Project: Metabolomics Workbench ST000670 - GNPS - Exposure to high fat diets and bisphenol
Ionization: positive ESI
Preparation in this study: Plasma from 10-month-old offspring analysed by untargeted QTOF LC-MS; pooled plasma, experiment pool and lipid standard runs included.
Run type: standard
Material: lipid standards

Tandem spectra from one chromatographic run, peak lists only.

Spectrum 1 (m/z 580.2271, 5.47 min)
++++, over 70%:
355.073	371.101	552.195	580.228
+++, 30 to 70%:
299.062	445.120
++, 10 to 30%:
88.113	223.062	225.041	239.092	285.010	359.030	371.121	429.093

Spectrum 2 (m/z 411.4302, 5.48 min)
++++, over 70%:
411.427
++, 10 to 30%:
327.294	352.366	366.367
+, up to 10%:
59.062	88.112	149.023	150.026	152.030	226.081	349.346	366.389	394.291	394.390

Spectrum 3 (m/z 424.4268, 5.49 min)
++++, over 70%:
59.063
++, 10 to 30%:
239.146	411.429	424.424
+, up to 10%:
101.061	133.087	150.025	364.207	366.369	383.261	407.327	407.347	407.366	411.282

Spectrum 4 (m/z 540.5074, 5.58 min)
++++, over 70%:
504.435
+++, 30 to 70%:
540.510
++, 10 to 30%:
59.062
+, up to 10%:
264.268	327.201	454.269	464.452	482.440	504.484	507.096	523.425

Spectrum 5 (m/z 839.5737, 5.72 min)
++++, over 70%:
579.534
++, 10 to 30%:
822.547	839.572

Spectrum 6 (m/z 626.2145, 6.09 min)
++++, over 70%:
299.061
+++, 30 to 70%:
297.082	519.137	626.213
++, 10 to 30%:
223.063	281.050	313.113	355.069	359.028	387.131	429.087	445.119
+, up to 10%:
225.042	369.121

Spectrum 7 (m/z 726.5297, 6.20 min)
++++, over 70%:
184.073
+++, 30 to 70%:
717.585
++, 10 to 30%:
726.526
+, up to 10%:
119.086	124.999	264.268	681.466	699.580

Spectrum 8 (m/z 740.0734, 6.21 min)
++++, over 70%:
556.504	680.497	681.500
+++, 30 to 70%:
557.508
+, up to 10%:
146.981	516.513	740.074

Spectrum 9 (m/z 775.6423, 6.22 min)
++++, over 70%:
717.589
++, 10 to 30%:
184.073	775.640
+, up to 10%:
556.506	557.506	680.495	681.500	739.570	740.572

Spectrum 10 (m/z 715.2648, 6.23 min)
++++, over 70%:
355.068	371.101	626.212
+++, 30 to 70%:
299.061	359.026	445.121
++, 10 to 30%:
223.063	285.009	297.083	429.087
+, up to 10%:
184.072	225.043	373.073	519.135

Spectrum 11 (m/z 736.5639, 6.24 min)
++++, over 70%:
516.514	534.522	736.559
++, 10 to 30%:
264.269	294.278	517.515	535.526	626.206	696.458	707.027	715.209
+, up to 10%:
626.232	670.438	697.466

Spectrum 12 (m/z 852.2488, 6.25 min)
++++, over 70%:
852.248
+++, 30 to 70%:
850.247
++, 10 to 30%:
299.062	355.069	357.066	371.100	373.097	429.085	445.119	817.208
+, up to 10%:
356.071	359.027	579.532	815.213

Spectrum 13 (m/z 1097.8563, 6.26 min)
++++, over 70%:
739.570
++, 10 to 30%:
680.497	740.571
+, up to 10%:
356.070	556.505	681.497	736.559	737.063	817.215	852.246	1097.860

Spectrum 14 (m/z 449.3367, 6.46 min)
++++, over 70%:
59.062
+++, 30 to 70%:
413.267	449.336
+, up to 10%:
203.126	301.138	301.149	341.052	391.288	427.309	427.381

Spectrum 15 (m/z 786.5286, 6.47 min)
++++, over 70%:
739.569	786.523
+++, 30 to 70%:
680.496
++, 10 to 30%:
207.997	556.504
+, up to 10%:
579.530	601.513	699.486	739.393

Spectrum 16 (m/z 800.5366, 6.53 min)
++++, over 70%:
800.539
++, 10 to 30%:
222.014	579.533
+, up to 10%:
149.024	391.282	392.288	393.289	601.517	681.501	699.491	740.573	778.558	797.968

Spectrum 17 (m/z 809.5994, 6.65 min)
++++, over 70%:
579.533
++, 10 to 30%:
764.542
+, up to 10%:
327.287	722.477	792.574	809.603

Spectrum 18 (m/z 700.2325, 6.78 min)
++++, over 70%:
700.232
+++, 30 to 70%:
355.070	371.101	593.157
++, 10 to 30%:
285.009	299.062	418.994	577.125
+, up to 10%:
239.095	387.133	415.036	489.055	503.107	519.138

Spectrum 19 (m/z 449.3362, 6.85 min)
++++, over 70%:
59.062
+++, 30 to 70%:
436.342	449.339
++, 10 to 30%:
149.023	391.283
+, up to 10%:
167.032	279.160	383.331	419.306	436.280	436.379

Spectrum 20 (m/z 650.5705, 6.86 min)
++++, over 70%:
650.571
+++, 30 to 70%:
88.113
++, 10 to 30%:
449.338
+, up to 10%:
259.278	391.293	431.338	436.340	449.296	449.383	465.319	465.339	562.428	606.163	648.484

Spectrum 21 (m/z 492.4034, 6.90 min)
++++, over 70%:
413.265
+++, 30 to 70%:
102.128
++, 10 to 30%:
419.349	475.294	492.405
+, up to 10%:
107.049	149.058	167.071	251.045	301.138	307.108	363.170	419.230	475.412

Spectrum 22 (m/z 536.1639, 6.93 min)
++++, over 70%:
299.061	536.164
++, 10 to 30%:
281.050	344.977	415.036	503.106	519.138
+, up to 10%:
149.044	167.055	225.042	239.094	283.030	359.027	478.387

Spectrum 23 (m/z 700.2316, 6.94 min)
++++, over 70%:
299.060	700.231
+++, 30 to 70%:
355.070	371.100	503.107	536.163	580.535	602.519
++, 10 to 30%:
344.976	359.028	415.035	429.087	445.118	519.139

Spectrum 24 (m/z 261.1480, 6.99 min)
++++, over 70%:
98.976
+++, 30 to 70%:
99.978	116.985	158.012	176.026	177.005	178.011	178.049	195.019	195.057	196.019	196.054
++, 10 to 30%:
177.044	219.038

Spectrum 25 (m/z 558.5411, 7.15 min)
++++, over 70%:
558.540
+++, 30 to 70%:
264.268	534.521
+, up to 10%:
252.266	270.279	282.278	504.508	510.517	516.511	540.531	541.392	541.413

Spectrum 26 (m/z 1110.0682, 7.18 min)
++++, over 70%:
1110.067
+++, 30 to 70%:
558.542
++, 10 to 30%:
534.522
+, up to 10%:
264.268	516.511	552.532	557.540

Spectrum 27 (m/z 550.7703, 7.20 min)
++++, over 70%:
537.534
+++, 30 to 70%:
266.276
++, 10 to 30%:
264.268	265.272	282.278	516.510
+, up to 10%:
267.275	267.288	299.307	329.204	515.411	534.526	537.165	537.386

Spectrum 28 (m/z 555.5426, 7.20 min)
++++, over 70%:
537.533
+++, 30 to 70%:
265.271
++, 10 to 30%:
264.267	266.276	555.543
+, up to 10%:
254.274	267.279	283.281	284.283	507.523	517.516	519.522	535.524	536.531

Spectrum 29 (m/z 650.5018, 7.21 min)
++++, over 70%:
650.500
++, 10 to 30%:
352.252	370.263	590.490
+, up to 10%:
334.239	394.265	465.330	537.537	542.450	560.473	572.472	590.410	602.487	632.486

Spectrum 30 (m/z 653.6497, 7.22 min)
++++, over 70%:
534.521
+++, 30 to 70%:
264.267	552.534	651.504	653.655
++, 10 to 30%:
102.128	516.511
+, up to 10%:
282.280	352.250	370.265	536.526	554.541	650.504	651.637

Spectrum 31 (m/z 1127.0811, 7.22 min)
++++, over 70%:
574.514	575.518
+, up to 10%:
572.675	573.680	576.521	1123.419

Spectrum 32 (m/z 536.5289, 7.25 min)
++++, over 70%:
536.528
+++, 30 to 70%:
265.271
++, 10 to 30%:
264.267	266.274
+, up to 10%:
252.268	253.272	254.273	271.282	282.277	283.282	284.285	299.059	506.519	518.518

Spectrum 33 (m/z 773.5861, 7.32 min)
++++, over 70%:
762.596
+++, 30 to 70%:
184.073	763.599
++, 10 to 30%:
725.505
+, up to 10%:
146.981	185.076	355.069	371.101	492.343	579.531	601.514	667.178	726.511	773.588

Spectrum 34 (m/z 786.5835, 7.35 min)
++++, over 70%:
786.589
+++, 30 to 70%:
784.580
++, 10 to 30%:
725.507
+, up to 10%:
146.982	455.253	579.534	580.535	581.539	601.517	602.521	603.521	726.512	727.515	784.086

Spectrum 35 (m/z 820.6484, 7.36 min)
++++, over 70%:
762.601
++, 10 to 30%:
184.073	820.654
+, up to 10%:
760.509	786.588

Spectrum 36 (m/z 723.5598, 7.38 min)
++++, over 70%:
582.544	723.562
++, 10 to 30%:
580.538	581.541
+, up to 10%:
579.533	580.683

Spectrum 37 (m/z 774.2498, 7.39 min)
++++, over 70%:
763.602	774.252
+++, 30 to 70%:
355.070	371.101	762.600
++, 10 to 30%:
184.073	359.028	429.088	445.119	582.544	723.561	725.507	764.606
+, up to 10%:
726.511

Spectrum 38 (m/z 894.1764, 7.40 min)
++++, over 70%:
877.158	894.184
+++, 30 to 70%:
771.078	787.109	859.149
++, 10 to 30%:
594.936	608.988	668.958	683.007	789.087	845.094
+, up to 10%:
239.095	549.023	757.025

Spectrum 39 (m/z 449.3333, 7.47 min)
++++, over 70%:
59.062	413.266
+++, 30 to 70%:
449.336
+, up to 10%:
189.016	301.139

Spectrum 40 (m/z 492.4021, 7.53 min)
++++, over 70%:
102.128
+++, 30 to 70%:
475.297	492.402
++, 10 to 30%:
307.107	363.169	419.236
+, up to 10%:
101.114	149.021	251.042	313.130	313.213	325.234	366.233	391.294

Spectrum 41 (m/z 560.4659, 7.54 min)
++++, over 70%:
560.470
++, 10 to 30%:
515.419	543.410
+, up to 10%:
143.018	150.115	329.212	419.229	441.315	475.312	492.398	492.433	515.347	515.469	543.383

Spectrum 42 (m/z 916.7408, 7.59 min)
++++, over 70%:
579.531	916.738
++, 10 to 30%:
309.278	694.537
+, up to 10%:
253.251	407.254

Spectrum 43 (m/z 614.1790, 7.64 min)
++++, over 70%:
614.180
++, 10 to 30%:
357.068	359.066
+, up to 10%:
239.094	241.092	287.007	301.059	355.070	356.071	358.067	375.081	419.031	422.990	581.123

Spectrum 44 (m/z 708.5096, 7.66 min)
++++, over 70%:
663.453	708.510
+++, 30 to 70%:
495.265	551.328	607.390
+, up to 10%:
383.143	439.202

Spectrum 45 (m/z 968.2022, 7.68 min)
++++, over 70%:
750.555
++, 10 to 30%:
861.123	968.202
+, up to 10%:
534.968	623.036	663.453	668.951	757.023	845.094	863.104	951.180

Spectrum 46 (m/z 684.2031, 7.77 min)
++++, over 70%:
383.329	684.200
+++, 30 to 70%:
651.146	667.174
++, 10 to 30%:
239.094	355.070	359.026	418.997	429.088	475.000	489.055	537.489	563.076	667.464

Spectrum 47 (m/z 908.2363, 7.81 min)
++++, over 70%:
908.235
+++, 30 to 70%:
785.129	801.160
++, 10 to 30%:
602.547	608.988	697.060	891.209
+, up to 10%:
239.095	355.070	371.100	445.120	475.004	534.967	623.039

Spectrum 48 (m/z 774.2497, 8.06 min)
++++, over 70%:
651.143	667.175
+++, 30 to 70%:
774.251
++, 10 to 30%:
239.094	355.070	359.029	418.994	475.002	489.055	563.073	757.224
+, up to 10%:
299.062	429.088	739.218

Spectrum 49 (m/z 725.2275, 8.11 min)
++++, over 70%:
725.226
+++, 30 to 70%:
712.230
++, 10 to 30%:
59.062
+, up to 10%:
722.913

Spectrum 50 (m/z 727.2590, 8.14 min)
++++, over 70%:
688.199
+++, 30 to 70%:
59.063
++, 10 to 30%:
357.066	360.029	361.025	362.025	363.023	431.086	433.086
+, up to 10%:
301.061	358.070	359.029	430.090	432.088

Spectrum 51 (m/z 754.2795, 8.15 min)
++++, over 70%:
727.228	754.278
+++, 30 to 70%:
88.113
+, up to 10%:
88.077	686.420	686.437	688.184	727.409	727.432	727.487	727.578

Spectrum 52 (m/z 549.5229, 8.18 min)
++++, over 70%:
420.354	476.417
+++, 30 to 70%:
149.059
++, 10 to 30%:
150.062	167.070	419.351	475.413	532.479
+, up to 10%:
107.050	108.053	163.111	168.073	205.122	219.173

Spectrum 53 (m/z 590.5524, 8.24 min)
++++, over 70%:
59.063
++, 10 to 30%:
60.083	200.237
+, up to 10%:
60.066	320.333	447.254	573.409

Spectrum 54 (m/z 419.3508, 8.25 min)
++++, over 70%:
149.023	419.346
+++, 30 to 70%:
107.049	149.061	167.070
++, 10 to 30%:
71.088	275.162
+, up to 10%:
57.072	57.080	85.103	121.027	121.067	127.149	332.974

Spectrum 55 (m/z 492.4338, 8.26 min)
++++, over 70%:
102.129
++, 10 to 30%:
149.059	419.351	475.298	475.416
+, up to 10%:
60.082	163.111	167.070	251.047	307.112	363.173	391.288	419.236	492.440

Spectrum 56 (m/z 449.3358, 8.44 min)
++++, over 70%:
149.023
+++, 30 to 70%:
59.063	449.337
++, 10 to 30%:
391.282
+, up to 10%:
121.028	167.034	167.049	191.069	279.158	368.342

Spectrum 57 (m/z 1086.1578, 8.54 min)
++++, over 70%:
1086.158
+++, 30 to 70%:
1053.100	1069.131
++, 10 to 30%:
965.028
+, up to 10%:
239.095	668.955	742.973	762.598	788.889	802.939	876.958	891.009	983.036	1071.110

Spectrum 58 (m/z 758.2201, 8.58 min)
++++, over 70%:
758.217
+++, 30 to 70%:
281.051	299.062	429.088	503.107
++, 10 to 30%:
221.085	341.018	355.070	359.029	415.036
+, up to 10%:
149.045	225.043	239.095	755.792

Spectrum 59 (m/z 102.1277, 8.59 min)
++++, over 70%:
102.129
+++, 30 to 70%:
60.047
++, 10 to 30%:
60.083
+, up to 10%:
53.005	54.002	57.071	57.082	58.067	58.072

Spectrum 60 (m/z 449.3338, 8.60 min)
++++, over 70%:
59.063
++, 10 to 30%:
149.026
+, up to 10%:
102.126	276.932

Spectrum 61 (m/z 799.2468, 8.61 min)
++++, over 70%:
799.246
++, 10 to 30%:
59.063	786.248

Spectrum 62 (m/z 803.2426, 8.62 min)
++++, over 70%:
799.244	803.242
++, 10 to 30%:
59.063	413.265
+, up to 10%:
786.247	800.657

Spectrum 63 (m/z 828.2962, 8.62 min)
++++, over 70%:
828.295
+++, 30 to 70%:
88.113	803.242
++, 10 to 30%:
413.265	799.245
+, up to 10%:
88.076	802.231	803.544	811.661	825.603

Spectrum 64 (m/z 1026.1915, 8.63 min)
++++, over 70%:
1026.189
+++, 30 to 70%:
993.133
++, 10 to 30%:
816.991	905.063	1009.163
+, up to 10%:
221.084	239.095	594.935	608.987	683.005	728.920	742.973	831.043	923.070

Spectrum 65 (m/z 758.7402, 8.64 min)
++++, over 70%:
281.051	299.062	429.088	503.107	504.107
+++, 30 to 70%:
282.052	300.062	341.018	355.070	356.071	359.028	415.036	416.037	430.090

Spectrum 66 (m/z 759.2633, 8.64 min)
++++, over 70%:
504.106
+++, 30 to 70%:
281.051	282.051	299.061	300.062	355.069	356.070	415.036	416.037	429.088	430.089	503.106
++, 10 to 30%:
341.017	359.028

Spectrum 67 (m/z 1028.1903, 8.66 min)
++++, over 70%:
1028.191
++, 10 to 30%:
907.062	995.133
+, up to 10%:
239.094	610.988	685.004	730.919	744.972	817.993	818.990	833.042	906.059	925.070	1011.162

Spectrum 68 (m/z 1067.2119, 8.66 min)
++++, over 70%:
1028.187
+++, 30 to 70%:
907.055	995.132	1067.217
++, 10 to 30%:
744.969	818.989	1011.161
+, up to 10%:
610.986	730.916	743.976	817.989	833.043	906.058	925.075

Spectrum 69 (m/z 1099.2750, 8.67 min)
++++, over 70%:
1099.287
+++, 30 to 70%:
1028.186	1067.213
++, 10 to 30%:
907.058	995.128
+, up to 10%:
59.063	88.113	730.923	744.984	818.983	925.060	1011.170	1066.849	1067.809

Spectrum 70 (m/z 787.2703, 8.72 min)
++++, over 70%:
762.220
+++, 30 to 70%:
762.598
+, up to 10%:
184.074	207.997	299.063	301.061	361.028	363.025	417.039	419.037	431.084	506.104	507.100	580.530

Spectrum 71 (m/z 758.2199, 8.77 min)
++++, over 70%:
758.221
++, 10 to 30%:
299.061	503.105
+, up to 10%:
167.055	225.043	239.095	281.051	341.017	344.976	355.070	359.028	415.036	429.088	537.392

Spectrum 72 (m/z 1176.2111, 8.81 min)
++++, over 70%:
1176.206
+++, 30 to 70%:
1053.098	1069.130
++, 10 to 30%:
965.027	1159.178
+, up to 10%:
742.971	802.938	876.955	891.008	983.036	1039.043	1071.106	1127.116	1141.167

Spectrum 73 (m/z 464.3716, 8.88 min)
++++, over 70%:
413.265
++, 10 to 30%:
74.098	449.274	449.335	449.358	464.373
+, up to 10%:
88.117	171.136	301.145	361.928

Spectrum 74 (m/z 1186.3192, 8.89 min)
++++, over 70%:
515.409	1186.307
+++, 30 to 70%:
329.213
++, 10 to 30%:
88.113	532.391	532.439	975.030	1079.117	1151.152
+, up to 10%:
143.015	515.446	532.333	1063.086	1077.111

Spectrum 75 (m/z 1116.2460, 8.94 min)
++++, over 70%:
1116.240
++, 10 to 30%:
905.062	993.132	1009.162	1081.203	1099.211
+, up to 10%:
239.095	728.920	742.973	816.992	831.043	891.009	979.079	1067.151

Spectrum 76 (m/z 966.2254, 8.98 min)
++++, over 70%:
966.225
+++, 30 to 70%:
933.166
++, 10 to 30%:
845.095	949.199
+, up to 10%:
239.095	534.968	549.021	594.936	623.041	647.557	668.953	683.006	757.024	771.077

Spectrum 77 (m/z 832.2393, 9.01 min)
++++, over 70%:
832.235
+++, 30 to 70%:
355.069
++, 10 to 30%:
221.084	281.051	299.062	415.036	429.088	503.107
+, up to 10%:
239.095	295.103	341.018	359.028	577.125	815.212

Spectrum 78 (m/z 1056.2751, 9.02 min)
++++, over 70%:
873.263	1056.271
+++, 30 to 70%:
933.166
++, 10 to 30%:
949.195
+, up to 10%:
239.093	299.059	534.964	668.957	683.005	757.025	771.079	845.094	951.180	1039.248

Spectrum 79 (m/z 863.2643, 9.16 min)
++++, over 70%:
863.267
+, up to 10%:
762.598	803.494	846.727

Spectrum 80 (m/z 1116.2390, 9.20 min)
++++, over 70%:
993.131	1009.161	1116.239
+++, 30 to 70%:
905.061
++, 10 to 30%:
515.409	816.991	923.073	1099.210
+, up to 10%:
239.096	329.213	683.008	728.923	742.969	831.047

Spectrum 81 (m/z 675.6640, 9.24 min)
++++, over 70%:
640.625
+++, 30 to 70%:
360.352
++, 10 to 30%:
675.664
+, up to 10%:
638.576	642.279	658.638

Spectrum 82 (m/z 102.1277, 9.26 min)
++++, over 70%:
102.129
+++, 30 to 70%:
60.047
++, 10 to 30%:
60.083
+, up to 10%:
57.071	58.069	58.083	59.904	74.101

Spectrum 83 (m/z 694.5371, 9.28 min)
++++, over 70%:
640.627
++, 10 to 30%:
360.352	579.533
+, up to 10%:
694.535

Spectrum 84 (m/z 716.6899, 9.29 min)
++++, over 70%:
703.695
+++, 30 to 70%:
59.063	716.687
+, up to 10%:
360.351	579.531	640.624	694.528	703.584

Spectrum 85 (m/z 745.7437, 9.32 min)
++++, over 70%:
696.593
+++, 30 to 70%:
88.113	745.734
++, 10 to 30%:
681.621
+, up to 10%:
88.077	581.546	679.606	694.394

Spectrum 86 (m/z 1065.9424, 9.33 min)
++++, over 70%:
391.284
+++, 30 to 70%:
640.626
++, 10 to 30%:
675.663	1065.940
+, up to 10%:
149.023	167.033	261.147	279.159	360.352	658.628	681.619	696.593	745.713	745.744

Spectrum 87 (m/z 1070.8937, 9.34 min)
++++, over 70%:
413.266	680.618	1070.894
++, 10 to 30%:
391.284
+, up to 10%:
414.269	640.626	663.451	675.664	679.613	1065.940

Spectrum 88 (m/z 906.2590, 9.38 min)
++++, over 70%:
906.253
+++, 30 to 70%:
355.069	429.087
++, 10 to 30%:
221.084	281.051	341.018	503.107
+, up to 10%:
239.095	295.103	299.062	359.028	415.036	889.231	903.351

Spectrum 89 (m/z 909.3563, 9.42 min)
++++, over 70%:
429.088	430.090	431.087
+++, 30 to 70%:
355.070	356.071	357.068	432.087
++, 10 to 30%:
221.084	281.051	299.062	358.068	359.028	360.029	892.229

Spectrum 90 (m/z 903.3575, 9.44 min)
++++, over 70%:
861.636
+++, 30 to 70%:
604.535	783.620	841.507	843.266	843.438	843.642
++, 10 to 30%:
88.114	843.008	843.160	843.211	849.589	868.714	885.559

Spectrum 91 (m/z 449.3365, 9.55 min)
++++, over 70%:
413.264
++, 10 to 30%:
59.062	449.339
+, up to 10%:
149.020	279.160	301.142	350.352	391.283	411.950	413.223
